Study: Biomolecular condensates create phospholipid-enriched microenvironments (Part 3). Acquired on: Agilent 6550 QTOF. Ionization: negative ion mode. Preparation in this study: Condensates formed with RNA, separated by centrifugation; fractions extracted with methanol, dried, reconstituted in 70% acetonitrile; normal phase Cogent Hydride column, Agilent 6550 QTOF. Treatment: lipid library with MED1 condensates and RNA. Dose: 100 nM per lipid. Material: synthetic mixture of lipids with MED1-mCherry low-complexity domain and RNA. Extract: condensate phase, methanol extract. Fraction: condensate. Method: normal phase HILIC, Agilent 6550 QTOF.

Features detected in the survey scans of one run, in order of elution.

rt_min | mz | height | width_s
0.88 | 102.951 | 3.6e4 | 6
0.93 | 400.896 | 3.6e4 | 6
0.94 | 713.316 | 3.8e4 | 17
0.94 | 445.950 | 3.0e4 | 6
0.96 | 222.885 | 4.3e4 | 18
0.99 | 279.163 | 3.1e4 | 12
1.02 | 418.974 | 3.3e4 | 15
1.06 | 421.941 | 3.4e4 | 20
1.12 | 609.328 | 4.0e4 | 15
1.16 | 419.042 | 3.6e4 | 10
1.16 | 323.170 | 3.4e4 | 14
1.16 | 659.340 | 2.6e4 | 8
1.16 | 673.356 | 2.3e4 | 7
1.16 | 645.323 | 2.2e4 | 7
1.19 | 215.982 | 2.0e4 | 5
1.19 | 1035.995 | 1.9e4 | 27
1.21 | 282.040 | 2.8e4 | 5
1.21 | 298.035 | 2.5e4 | 6
1.21 | 467.997 | 2.3e4 | 6
1.21 | 152.987 | 2.1e4 | 7
1.21 | 485.135 | 1.6e4 | 4
1.21 | 244.013 | 1.6e4 | 5
1.22 | 331.997 | 3.1e4 | 9
1.22 | 245.986 | 2.8e4 | 15
1.22 | 424.177 | 2.8e4 | 7
1.22 | 316.000 | 2.8e4 | 6
1.22 | 625.239 | 2.6e4 | 6
1.22 | 382.130 | 2.4e4 | 6
1.22 | 412.119 | 2.3e4 | 6
1.22 | 206.012 | 1.5e4 | 25
1.24 | 376.059 | 2.9e4 | 7
1.24 | 234.989 | 2.7e4 | 9
1.24 | 162.940 | 2.7e4 | 7
1.24 | 235.954 | 2.0e4 | 9
1.26 | 162.914 | 4.5e4 | 7
1.26 | 982.992 | 3.0e4 | 13
1.26 | 180.842 | 2.7e4 | 4
1.26 | 197.049 | 2.4e4 | 9
1.26 | 115.921 | 2.3e4 | 4
1.27 | 692.338 | 3.9e4 | 6
